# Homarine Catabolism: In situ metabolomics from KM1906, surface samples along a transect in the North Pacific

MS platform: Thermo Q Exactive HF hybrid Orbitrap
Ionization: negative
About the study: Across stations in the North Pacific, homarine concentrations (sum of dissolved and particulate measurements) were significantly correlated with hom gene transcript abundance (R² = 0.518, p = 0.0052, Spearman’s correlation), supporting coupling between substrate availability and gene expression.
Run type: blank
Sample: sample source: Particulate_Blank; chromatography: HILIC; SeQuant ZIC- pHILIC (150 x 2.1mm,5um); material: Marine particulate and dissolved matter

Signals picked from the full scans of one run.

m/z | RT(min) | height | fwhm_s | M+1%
232.924 | 2.43 | 4.4e5 | 147 | -
154.946 | 2.45 | 9.6e5 | 209 | -
210.059 | 2.45 | 3.5e5 | 27 | -
95.979 | 2.46 | 1.0e6 | 6 | -
96.976 | 2.49 | 6.8e5 | 36 | -
337.906 | 2.51 | 3.3e5 | 39 | -
61.987 | 2.52 | 3.6e6 | 9 | -
124.990 | 2.59 | 1.8e6 | 16 | 3
96.959 | 2.59 | 1.1e6 | 21 | -
80.964 | 2.59 | 5.7e5 | 26 | -
95.979 | 2.60 | 1.0e6 | 38 | -
166.054 | 2.63 | 1.6e6 | 519 | -
74.993 | 2.65 | 5.4e5 | 6 | -
61.987 | 2.66 | 3.3e6 | 6 | -
61.987 | 2.75 | 3.3e6 | 17 | -
106.040 | 2.77 | 1.2e6 | 6 | -
124.990 | 2.79 | 8.1e5 | 8 | -
74.993 | 2.85 | 4.7e5 | 19 | -
106.040 | 2.91 | 1.4e6 | 7 | -
129.060 | 2.97 | 5.3e6 | 22 | 6
80.964 | 3.05 | 6.5e5 | 6 | -
214.080 | 3.05 | 3.7e5 | 44 | -
74.993 | 3.09 | 4.0e5 | 5 | -
106.040 | 3.11 | 2.3e6 | 6 | 5
83.024 | 3.11 | 7.9e5 | 5 | -
80.964 | 3.11 | 6.1e5 | 46 | -
107.035 | 3.11 | 4.5e5 | 7 | -
109.040 | 3.11 | 4.3e5 | 6 | -
214.080 | 3.14 | 3.7e5 | 74 | 12
87.044 | 3.16 | 4.5e5 | 116 | -
96.976 | 3.19 | 6.7e5 | 11 | -
61.987 | 3.20 | 3.4e6 | 13 | -
208.934 | 3.28 | 3.3e5 | 241 | -
61.987 | 3.31 | 3.5e6 | 9 | -
95.979 | 3.31 | 1.0e6 | 16 | -
96.976 | 3.31 | 6.6e5 | 8 | -
61.987 | 3.40 | 3.2e6 | 6 | -
283.264 | 3.40 | 1.7e6 | 432 | -
85.028 | 3.40 | 5.0e5 | 37 | -
95.979 | 3.46 | 9.0e5 | 4 | -
96.976 | 3.50 | 6.4e5 | 12 | -
74.993 | 3.50 | 5.0e5 | 26 | -
213.074 | 3.51 | 3.7e5 | 6 | -
186.006 | 3.66 | 7.8e5 | 19 | -
74.993 | 3.66 | 4.2e5 | 10 | -
61.017 | 3.68 | 3.9e5 | 6 | -
95.979 | 3.71 | 9.8e5 | 7 | -
96.959 | 3.76 | 4.0e5 | 18 | -
106.040 | 3.77 | 8.6e5 | 5 | -
74.993 | 3.79 | 4.1e5 | 13 | -
61.016 | 3.82 | 3.5e5 | 6 | -
96.976 | 3.87 | 6.5e5 | 29 | -
80.964 | 4.00 | 5.2e5 | 9 | -
80.964 | 4.05 | 6.0e5 | 8 | -
83.024 | 4.05 | 4.9e5 | 10 | -
74.993 | 4.05 | 4.4e5 | 9 | -
106.040 | 4.11 | 1.5e6 | 13 | 5
96.976 | 4.11 | 6.8e5 | 8 | -
74.993 | 4.11 | 4.0e5 | 5 | -
80.964 | 4.21 | 5.0e5 | 4 | -
249.977 | 4.22 | 4.7e5 | 460 | -
95.979 | 4.28 | 9.3e5 | 31 | -
62.984 | 4.31 | 6.0e5 | 4 | -
80.964 | 4.31 | 5.0e5 | 31 | -
73.028 | 4.33 | 4.1e5 | 51 | -
96.976 | 4.34 | 5.9e5 | 4 | -
74.993 | 4.39 | 4.6e5 | 70 | -
248.973 | 4.42 | 2.0e7 | 762 | -
96.959 | 4.42 | 7.5e5 | 18 | -
256.236 | 4.44 | 3.9e5 | 426 | -
106.040 | 4.45 | 2.7e6 | 3 | 6
95.979 | 4.45 | 9.8e5 | 10 | -
83.024 | 4.45 | 9.1e5 | 8 | -
109.040 | 4.45 | 5.1e5 | 4 | -
107.035 | 4.45 | 4.4e5 | 5 | -
82.040 | 4.45 | 3.4e5 | 5 | -
135.944 | 4.47 | 1.7e6 | 277 | -
96.976 | 4.47 | 6.0e5 | 10 | -
235.953 | 4.47 | 5.4e5 | 61 | -
62.984 | 4.48 | 5.2e6 | 23 | -
61.987 | 4.51 | 1.1e7 | 29 | -
106.040 | 4.75 | 1.8e6 | 4 | -
93.000 | 4.76 | 3.7e5 | 20 | -
96.976 | 4.85 | 6.1e5 | 4 | -
180.094 | 4.89 | 4.3e5 | 39 | -
179.087 | 4.93 | 2.6e6 | 40 | -
96.976 | 4.95 | 6.2e5 | 6 | -
61.987 | 4.96 | 3.9e6 | 6 | -
214.080 | 4.96 | 3.3e5 | 51 | 12
107.035 | 5.06 | 3.6e5 | 6 | -
61.987 | 5.07 | 3.3e6 | 7 | -
154.946 | 5.09 | 8.1e5 | 23 | -
96.976 | 5.09 | 6.3e5 | 7 | -
96.959 | 5.13 | 3.5e5 | 7 | -
106.040 | 5.18 | 1.5e6 | 6 | 8
83.024 | 5.18 | 7.7e5 | 5 | -
96.976 | 5.18 | 6.5e5 | 6 | -
109.040 | 5.18 | 3.9e5 | 7 | -
107.035 | 5.18 | 3.5e5 | 6 | -
284.268 | 5.19 | 3.7e5 | 412 | -
